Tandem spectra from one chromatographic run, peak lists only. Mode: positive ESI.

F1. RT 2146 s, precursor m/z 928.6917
- strong: 227.165	911.812
- weak: 271.266	359.262

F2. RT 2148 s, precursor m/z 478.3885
- strong: 300.336	364.346	365.340	393.360	418.335	420.485	434.462	443.429	460.402	461.348
- weak: 123.077	324.363	366.256	404.347	419.344	421.321	423.383	432.443	442.408	446.406	450.244	462.229

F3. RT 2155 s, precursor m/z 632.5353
- strong: 477.464	519.540	520.499
- weak: 476.473	478.501	518.508

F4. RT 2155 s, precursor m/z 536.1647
- strong: 149.044	167.055	221.083	223.063	281.050	299.061	344.975	359.027	415.035
- weak: 239.094	326.964	341.017

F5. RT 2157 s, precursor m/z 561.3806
- strong: 473.420	487.473	501.547	502.596	503.491	525.502	529.542	542.808	543.600	544.668
- weak: 249.158	389.345	391.334	407.472	415.432	447.461	461.430	485.484	504.382	505.576	517.553	519.452

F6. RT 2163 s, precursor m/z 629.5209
- strong: 431.410	517.483	518.490	543.568
- weak: 461.402	475.495	476.491	487.507	611.588

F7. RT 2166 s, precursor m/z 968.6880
- strong: 171.137	227.199	283.262

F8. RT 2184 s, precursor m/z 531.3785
- strong: 321.124	377.186	419.196	433.248
- weak: 227.082	269.093	363.138

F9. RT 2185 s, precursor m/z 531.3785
- strong: 475.326	513.425
- weak: 419.232	474.538	489.318	514.406

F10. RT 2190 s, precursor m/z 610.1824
- strong: 149.044	221.083	239.094	281.050	285.009	299.061	355.068	400.983
- weak: 167.055	266.998	344.975	415.035	418.994

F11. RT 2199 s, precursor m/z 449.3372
- strong: 389.377	391.452	413.503	431.434	432.449
- weak: 123.162	349.424	375.351	393.316	405.437	407.343	417.457

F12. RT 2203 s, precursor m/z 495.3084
- strong: 435.419	437.432	439.340	448.521	453.336	463.510	476.442	477.440	478.330
- weak: 419.485	449.291	451.482	452.526	459.562

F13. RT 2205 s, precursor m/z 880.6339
- strong: 227.150	863.703
- weak: 487.329	862.698

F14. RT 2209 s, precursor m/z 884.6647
- strong: 227.203	867.774
- weak: 227.838	271.235	359.402	483.258	509.360	867.150

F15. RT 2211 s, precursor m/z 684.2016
- strong: 149.044	221.083	225.042	239.093	281.050	285.008	299.060	341.016	355.068	359.027	429.087
- weak: 167.055	223.062	400.982	418.994	474.999	552.605

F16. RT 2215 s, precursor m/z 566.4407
- strong: 311.372	369.410	506.616	507.709	530.489	531.543	534.496	548.441	549.467
- weak: 418.355	465.380	475.480	478.701	491.221	492.498	493.392	503.422	504.474	505.460	510.590	511.373	522.464

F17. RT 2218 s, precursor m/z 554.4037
- strong: 453.430	469.320	496.208	518.468	519.484	536.503	537.457
- weak: 323.332	324.396	438.480	467.450	473.398	480.368	490.598	491.542	498.256	499.360	508.701	509.807	526.606	535.577	546.117

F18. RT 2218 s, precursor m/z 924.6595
- strong: 171.137	227.199	283.262

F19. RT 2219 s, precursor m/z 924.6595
- strong: 227.167	283.292	907.812
- weak: 906.749

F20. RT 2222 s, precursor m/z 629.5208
- strong: 431.335	517.396	629.520
- weak: 363.273	461.333	475.397	487.398	543.460	614.497

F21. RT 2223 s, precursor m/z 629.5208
- strong: 431.378	517.433	543.526
- weak: 461.387	475.466	487.465

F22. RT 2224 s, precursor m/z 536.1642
- strong: 149.044	167.055	281.050	299.061	344.975	359.027	415.035
- weak: 221.083	223.063	239.094	326.964	341.016

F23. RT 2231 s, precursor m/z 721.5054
- strong: 184.072
- weak: 123.041	133.085	185.077	227.197	309.278	437.197

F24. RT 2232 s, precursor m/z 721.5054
- strong: 184.117	437.198	483.427	571.549	589.484	601.610	606.611	609.621	623.632	633.659	635.839	645.703	647.657	661.604	663.670	685.609	689.637	702.797	703.617	704.637	710.189	713.484

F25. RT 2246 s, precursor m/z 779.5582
- strong: 503.159	549.937	565.576	589.574	593.637	594.703	605.596	629.577	638.711	675.551	694.419	705.580	719.795	720.569	721.686	735.765	744.867	745.693	758.798	761.627	762.595	770.574

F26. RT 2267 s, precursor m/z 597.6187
- strong: 298.319	299.292	300.288	579.489
- weak: 505.421	580.528

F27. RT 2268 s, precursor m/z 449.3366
- strong: 389.444	391.383	413.502	431.457	432.367
- weak: 123.130	282.254	321.369	347.364	361.314	375.344	393.380	403.463	405.352	417.504	433.282

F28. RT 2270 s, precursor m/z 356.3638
- strong: 296.360	300.346	328.342	338.379	339.285
- weak: 104.075	225.117	268.032	269.076	272.192	295.368	299.299	311.369	326.195	340.191

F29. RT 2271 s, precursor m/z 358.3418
- strong: 296.321	298.310	340.346
- weak: 313.347	341.203

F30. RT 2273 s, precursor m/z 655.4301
- strong: 520.663	523.453	524.594	535.583	543.475	553.677	567.570	570.338	579.496	581.188	595.589	596.579	597.548	599.375	609.768	611.641	619.449	627.910	636.613	637.682	638.509
- weak: 255.036

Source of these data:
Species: Homo sapiens
Instrument: LTQ Orbitrap Velos
Study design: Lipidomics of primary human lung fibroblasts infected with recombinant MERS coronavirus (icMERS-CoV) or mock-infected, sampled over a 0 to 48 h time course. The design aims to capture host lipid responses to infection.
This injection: time: 0 h; method: lipidomics LC-MS/MS, HSST3 column, positive mode; material: primary lung fibroblasts; treatment: mock infection (control)
Study: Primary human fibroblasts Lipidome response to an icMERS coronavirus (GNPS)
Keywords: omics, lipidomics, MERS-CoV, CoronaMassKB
